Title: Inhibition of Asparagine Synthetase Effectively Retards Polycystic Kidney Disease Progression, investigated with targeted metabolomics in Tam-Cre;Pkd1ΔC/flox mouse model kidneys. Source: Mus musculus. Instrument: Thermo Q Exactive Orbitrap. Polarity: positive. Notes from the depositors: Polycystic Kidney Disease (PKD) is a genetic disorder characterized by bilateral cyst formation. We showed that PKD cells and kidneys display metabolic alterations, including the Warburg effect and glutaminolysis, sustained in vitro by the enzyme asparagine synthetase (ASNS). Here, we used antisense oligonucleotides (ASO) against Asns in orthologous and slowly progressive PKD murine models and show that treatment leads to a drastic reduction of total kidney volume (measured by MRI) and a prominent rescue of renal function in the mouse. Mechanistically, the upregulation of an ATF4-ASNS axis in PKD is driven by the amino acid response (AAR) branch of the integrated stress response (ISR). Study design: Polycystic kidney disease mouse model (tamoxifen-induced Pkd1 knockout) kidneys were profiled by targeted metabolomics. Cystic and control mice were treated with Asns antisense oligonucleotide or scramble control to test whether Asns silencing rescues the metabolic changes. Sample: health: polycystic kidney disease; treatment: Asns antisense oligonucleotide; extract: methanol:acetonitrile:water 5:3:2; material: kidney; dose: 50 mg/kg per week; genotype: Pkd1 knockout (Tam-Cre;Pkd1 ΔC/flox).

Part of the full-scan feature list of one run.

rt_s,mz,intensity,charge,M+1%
40,508.139,7.2e5,-,-
40,399.129,7.1e5,-,-
40,517.070,7.0e5,-,-
40,655.137,6.9e5,-,-
40,267.041,6.7e5,-,-
40,88.039,6.5e5,-,-
40,427.096,6.3e5,-,-
40,215.070,6.3e5,-,-
40,273.018,6.0e5,-,-
40,375.164,5.9e5,-,-
40,376.051,5.3e5,-,-
40,546.096,4.1e5,-,-
40,220.968,3.8e5,-,-
40,178.071,3.7e5,-,-
40,253.032,3.6e5,-,-
40,392.056,2.9e5,-,-
40,421.081,2.8e5,-,-
40,191.066,2.7e5,-,-
40,180.087,2.4e5,-,-
40,87.081,2.1e5,-,-
40,323.145,2.1e5,-,-
40,400.029,2.1e5,-,-
40,539.052,1.9e5,-,-
40,173.056,1.7e5,-,-
40,180.506,1.6e5,-,-
40,131.904,1.5e5,-,-
40,309.130,1.5e5,-,-
40,83.061,1.2e5,-,-
40,100.040,8.9e4,-,-
40,84.044,1.4e6,-,-
40,133.080,1.4e6,-,-
40,242.562,1.2e6,-,-
40,389.180,1.1e6,-,-
40,288.075,8.8e5,-,-
40,129.066,8.8e5,-,-
40,205.068,7.9e5,-,-
40,166.053,7.4e5,-,-
40,484.117,6.8e5,-,-
40,284.080,5.9e5,-,-
40,428.176,5.2e5,-,-
40,365.105,4.7e5,-,-
40,276.119,4.1e5,-,-
40,191.103,3.7e5,-,-
40,205.082,3.6e5,-,-
40,490.177,3.4e5,-,-
40,270.064,1.3e5,-,-
40,87.044,9.5e4,-,-
40,88.076,9.0e4,-,-
40,221.186,8.9e5,-,-
40,175.071,5.0e5,-,-
40,324.059,4.9e5,-,-
40,326.108,3.4e5,-,-
40,562.155,3.0e5,-,-
40,245.061,2.8e5,-,-
40,219.048,2.7e5,-,-
40,247.058,2.3e5,-,-
40,381.079,1.4e5,-,-
40,99.055,1.3e5,-,-
40,115.039,1.2e5,-,-
40,223.064,1.0e5,-,-
40,212.043,6.2e5,-,-
40,80.050,4.1e5,-,-
40,198.087,3.6e5,-,-
40,527.158,1.3e5,-,-
41,116.046,7.4e5,-,-
41,542.068,7.1e5,-,-
41,143.081,5.0e5,-,-
41,73.791,4.5e5,-,-
41,259.092,2.5e5,-,-
41,384.150,1.6e5,-,-
41,370.052,7.0e5,-,-
41,175.108,6.8e5,-,-
41,695.133,6.8e5,-,-
41,141.066,3.2e5,-,-
41,310.113,2.9e5,-,-
41,290.160,1.5e6,-,-
41,655.154,1.5e6,-,-
41,189.123,1.4e6,-,-
41,133.061,1.4e6,-,-
41,282.119,1.3e6,-,-
41,133.032,1.3e6,-,-
41,291.163,1.3e6,2,25
41,309.089,1.2e6,-,-
41,179.048,1.2e6,-,-
41,385.129,1.1e6,-,-
41,174.124,1.1e6,-,-
41,178.134,1.0e6,-,-
41,245.077,8.5e5,-,-
41,343.161,8.2e5,-,-
41,246.091,8.0e5,-,-
41,112.112,7.8e5,-,-
41,146.165,7.7e5,-,-
41,151.062,7.4e5,-,-
41,139.050,7.1e5,-,-
41,298.097,7.1e5,-,-
41,202.180,6.8e5,-,-
41,187.108,6.8e5,-,-
41,146.605,6.7e5,-,-
41,215.139,6.5e5,-,-
41,349.067,6.2e5,-,-
